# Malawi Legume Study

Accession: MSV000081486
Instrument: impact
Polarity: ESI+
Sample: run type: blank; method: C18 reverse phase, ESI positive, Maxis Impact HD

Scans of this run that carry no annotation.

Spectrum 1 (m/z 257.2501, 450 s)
Peak	mz	RA
1	81.0708	8
2	83.0872	15
3	85.1004	8
4	86.1062	7
5	87.0444	8
6	88.0340	6
7	89.0455	8
8	93.0723	7
9	95.0815	7
10	97.0630	8
11	97.0974	5
12	99.1174	5
13	102.0908	5
14	103.0620	5
15	103.0770	16
16	107.0229	5
17	117.0760	6
18	121.1023	5
19	123.1136	7
20	134.0702	8
21	137.1322	6
22	140.1154	6
23	152.0935	6
24	155.0552	5
25	164.1530	7
26	174.1523	5
27	187.1749	7
28	190.0189	6
29	196.1359	6
30	215.1228	8
31	216.1550	5
32	219.1996	5
33	219.2225	7
34	238.2568	5
35	255.2332	8
36	257.2503	100

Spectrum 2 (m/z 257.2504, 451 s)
Peak	mz	RA
1	83.0839	7
2	85.1014	6
3	86.0891	8
4	86.1070	8
5	88.0409	7
6	93.0719	6
7	97.1007	9
8	101.0610	12
9	119.0855	6
10	135.1186	7
11	136.1226	9
12	139.1025	8
13	159.8435	9
14	160.0810	8
15	162.1148	5
16	163.0971	5
17	177.1317	7
18	181.1615	5
19	202.0989	6
20	217.0763	5
21	237.2193	6
22	257.2523	100

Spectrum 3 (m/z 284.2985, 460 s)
Peak	mz	RA
1	83.0883	7
2	93.0720	6
3	102.0914	12
4	156.8975	10
5	162.0954	12
6	164.9405	5
7	168.0408	9
8	201.1158	5
9	204.0878	7
10	212.1217	8
11	216.9820	8
12	225.1252	6
13	243.1419	6
14	265.2587	7
15	284.2981	100

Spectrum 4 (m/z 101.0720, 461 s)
Peak	mz	RA
1	83.0874	6
2	84.0879	5
3	101.0730	100

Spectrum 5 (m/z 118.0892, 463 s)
Peak	mz	RA
1	104.9357	5
2	118.0871	100

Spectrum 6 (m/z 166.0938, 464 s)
Peak	mz	RA
1	81.0422	8
2	83.0620	9
3	85.0386	7
4	91.0556	6
5	124.0877	100
6	125.0914	34
7	149.0877	11

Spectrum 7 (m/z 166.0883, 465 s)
Peak	mz	RA
1	120.0787	6
2	124.0886	100
3	125.0735	13
4	126.0802	5

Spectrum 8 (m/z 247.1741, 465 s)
Peak	mz	RA
1	124.0427	12
2	124.0876	100
3	125.0917	11
4	161.1342	6
5	186.1145	7
6	205.0969	8
7	206.1374	8

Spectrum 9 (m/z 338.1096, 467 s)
Peak	mz	RA
1	80.9470	5
2	107.9683	5
3	114.0932	8
4	117.0727	7
5	139.1187	10
6	163.0389	6
7	174.9936	6
8	184.8954	5
9	199.0307	7
10	270.9833	9
11	338.1137	100

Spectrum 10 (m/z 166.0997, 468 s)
Peak	mz	RA
1	74.9971	4
2	83.0654	4
3	107.0629	4
4	108.0051	2
5	124.0880	58
6	125.0738	14
7	138.0920	3
8	148.0833	3
9	166.0998	100

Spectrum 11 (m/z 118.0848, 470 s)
Peak	mz	RA
1	76.9338	6
2	96.8698	8
3	118.0866	100

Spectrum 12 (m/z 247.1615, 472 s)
Peak	mz	RA
1	106.0891	5
2	107.0598	5
3	107.9674	4
4	123.0975	6
5	124.0895	100
6	125.0903	9
7	148.0919	5
8	160.0889	7
9	166.1049	7
10	189.1147	14
11	207.1467	11
12	212.1488	7

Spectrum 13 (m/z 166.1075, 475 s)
Peak	mz	RA
1	85.0735	7
2	123.0946	4
3	124.0890	100
4	125.0651	4
5	125.0930	15
6	126.0754	5
7	126.1191	6
8	148.0894	12

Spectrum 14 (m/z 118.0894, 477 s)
Peak	mz	RA
1	118.0864	100
2	118.1232	23

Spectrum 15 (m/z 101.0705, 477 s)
Peak	mz	RA
1	98.0093	6
2	101.0714	100

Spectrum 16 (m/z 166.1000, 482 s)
Peak	mz	RA
1	82.0350	3
2	124.0880	58
3	125.0803	3
4	150.0694	3
5	166.1004	100

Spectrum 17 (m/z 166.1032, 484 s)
Peak	mz	RA
1	81.0417	11
2	83.0598	5
3	84.0435	6
4	107.0572	4
5	108.0361	6
6	124.0874	100
7	125.0728	13
8	148.0869	18
9	151.0121	4

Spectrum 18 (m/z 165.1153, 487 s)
Peak	mz	RA
1	81.0465	8
2	84.0454	8
3	85.0407	4
4	107.0660	6
5	109.0437	8
6	122.0846	6
7	123.0822	6
8	123.9061	7
9	124.0884	100
10	125.0832	8
11	135.0548	8
12	148.0831	18
13	165.1145	29

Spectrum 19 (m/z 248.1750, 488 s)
Peak	mz	RA
1	116.8860	7
2	124.0880	100
3	125.0537	6
4	125.0914	5
5	148.0887	7
6	165.1206	12
7	178.9919	6
8	189.1203	6
9	190.0921	9
10	206.1394	14

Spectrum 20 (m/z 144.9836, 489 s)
Peak	mz	RA
1	85.0405	16
2	88.0498	5
3	104.0450	28
4	121.9681	100
5	131.9607	7
6	144.9860	35

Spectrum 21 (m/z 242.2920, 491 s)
Peak	mz	RA
1	104.0084	40
2	128.1089	45
3	161.1095	40
4	183.1048	53
5	184.8990	100
6	228.0027	68
7	228.8941	45

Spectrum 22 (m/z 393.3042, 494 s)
Peak	mz	RA
1	87.9765	6
2	113.1315	10
3	125.0026	12
4	133.0829	6
5	149.0250	100
6	150.0222	5
7	151.1529	6
8	158.9646	4
9	167.0365	15
10	169.0225	5
11	184.8866	6
12	193.0930	8
13	246.1035	4
14	285.1881	5
15	295.8499	6
16	377.3391	6
17	391.1773	5
18	391.2105	4
19	393.3023	47

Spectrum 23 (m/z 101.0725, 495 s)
Peak	mz	RA
1	83.0865	5
2	88.9995	8
3	101.0724	100

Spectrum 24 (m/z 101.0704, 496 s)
Peak	mz	RA
1	84.0874	5
2	87.9854	8
3	101.0727	100

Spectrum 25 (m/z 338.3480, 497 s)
Peak	mz	RA
1	97.0908	14
2	97.1027	18
3	109.1014	21
4	114.0913	14
5	125.0991	13
6	128.1057	19
7	135.1189	35
8	149.1368	18
9	153.1682	15
10	157.1286	17
11	169.0303	12
12	184.1718	14
13	184.8907	13
14	187.0455	19
15	201.9563	11
16	205.1952	16
17	207.2157	12
18	212.2007	18
19	237.1495	18
20	254.2573	18
21	256.2732	14
22	296.1457	13
23	303.2959	13
24	318.1010	15
25	321.3174	15
26	322.3174	19
27	336.2049	16
28	338.3452	100

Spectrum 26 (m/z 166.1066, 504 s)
Peak	mz	RA
1	107.0602	5
2	123.0946	10
3	124.0891	100
4	125.0725	11
5	125.0892	10
6	148.0914	14
7	149.0763	5
8	150.0717	4

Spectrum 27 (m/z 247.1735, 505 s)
Peak	mz	RA
1	124.0878	100
2	125.0882	7
3	133.0747	6
4	160.1218	4
5	165.1160	8
6	175.0741	5
7	184.8776	4
8	189.1088	10
9	190.1213	4

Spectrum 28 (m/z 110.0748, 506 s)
Peak	mz	RA
1	96.0110	8
2	97.0119	27
3	106.0180	9
4	110.0734	100

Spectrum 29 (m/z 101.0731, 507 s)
Peak	mz	RA
1	83.0861	15
2	101.0729	100

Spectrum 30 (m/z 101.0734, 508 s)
Peak	mz	RA
1	83.0854	10
2	101.0721	100

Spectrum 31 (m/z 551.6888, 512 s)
Peak	mz	RA
1	81.0332	100
2	82.0712	52
3	90.9752	46
4	117.0463	64
5	121.1018	48
6	157.1042	54
7	175.0913	54
8	176.1399	50
9	184.8859	70
10	192.0198	46
11	193.0821	45
12	216.7488	45
13	228.8150	52
14	273.1834	59
15	282.2775	54
16	299.3212	52
17	313.2458	48
18	326.8553	50
19	327.1960	54
20	331.1804	54
21	344.8066	45
22	420.9724	46
23	458.8005	45
24	512.4061	50
25	548.2919	54

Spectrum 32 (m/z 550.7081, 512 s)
Peak	mz	RA
1	87.0419	100
2	87.9804	32
3	117.0875	59
4	135.0773	36
5	148.0118	38
6	184.8947	76
7	185.1351	36
8	199.1302	34
9	204.1576	37
10	206.1425	37
11	213.9890	42
12	215.1438	36
13	255.0807	36
14	256.8707	64
15	275.1599	28
16	291.2381	43
17	296.2598	42
18	298.3466	58
19	308.9109	30
20	389.2581	43
21	408.2521	33
22	420.9827	37
23	546.0680	36
24	547.3253	45

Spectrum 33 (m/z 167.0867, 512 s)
Peak	mz	RA
1	82.0240	5
2	85.0381	5
3	109.0788	7
4	124.0857	100
5	125.0861	14
6	149.0703	6
7	150.0684	5

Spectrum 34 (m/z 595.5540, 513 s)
Peak	mz	RA
1	95.0850	5
2	97.0645	9
3	123.1193	5
4	135.1193	8
5	169.0277	5
6	245.2735	4
7	247.2414	15
8	248.2512	5
9	265.2512	22
10	266.2540	8
11	285.2906	7
12	311.2937	100
13	312.2954	32

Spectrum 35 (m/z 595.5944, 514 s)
Peak	mz	RA
1	85.0995	5
2	87.0455	6
3	90.9770	6
4	97.1003	5
5	121.0953	5
6	126.1026	4
7	163.1503	10
8	184.9742	4
9	247.2415	14
10	265.2575	14
11	266.2549	5
12	285.2791	5
13	311.2935	100
14	312.2692	6
15	312.2977	32
16	313.3030	5

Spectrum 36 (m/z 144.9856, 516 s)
Peak	mz	RA
1	85.0382	7
2	88.0167	5
3	121.9656	100
4	122.0508	4
5	129.0280	5
6	131.9604	23
7	144.9825	40

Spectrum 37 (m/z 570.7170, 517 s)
Peak	mz	RA
1	99.0499	7
2	99.0804	10
3	104.0065	9
4	109.1026	6
5	134.9975	7
6	158.9624	8
7	168.0482	6
8	170.0441	13
9	176.1361	7
10	186.0789	7
11	193.9953	7
12	195.9688	11
13	214.9724	7
14	215.1485	9
15	226.9610	15
16	233.0162	9
17	245.9249	7
18	248.1652	10
19	253.8787	7
20	273.1928	7
21	280.7957	7
22	283.2802	11
23	284.2632	8
24	287.1234	6
25	300.3087	15
26	301.2953	10
27	353.8087	11
28	368.1402	7
29	434.9880	6
30	455.7906	9
31	461.4801	7
32	520.1597	7
33	568.5649	47
34	570.7179	100

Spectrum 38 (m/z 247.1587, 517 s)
Peak	mz	RA
1	107.0603	4
2	124.0866	100
3	125.0857	13
4	148.0880	14
5	184.2055	4
6	206.1450	12
7	207.1434	5

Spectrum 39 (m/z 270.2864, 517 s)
Peak	mz	RA
1	127.0353	6
2	135.0027	6
3	148.0864	6
4	153.1285	6
5	189.1148	10
6	199.0531	7
7	199.1237	6
8	230.1415	12
9	231.1338	6
10	232.1264	6
11	243.1412	4
12	244.0977	5
13	270.2827	100

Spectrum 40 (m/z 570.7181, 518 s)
Peak	mz	RA
1	80.9478	6
2	81.0314	19
3	136.1126	6
4	139.0491	5
5	157.1063	8
6	175.1314	8
7	184.8868	10
8	215.1452	9
9	223.1444	6
10	233.1696	5
11	244.1710	5
12	300.2906	15
13	302.2174	7
14	306.2071	5
15	336.9375	7
16	367.3049	6
17	372.2711	5
18	429.9041	5
19	458.9715	5
20	467.2742	7
21	526.9611	5
22	567.3647	8
23	567.8550	6
24	568.2780	5
25	568.5623	23
26	570.7213	100
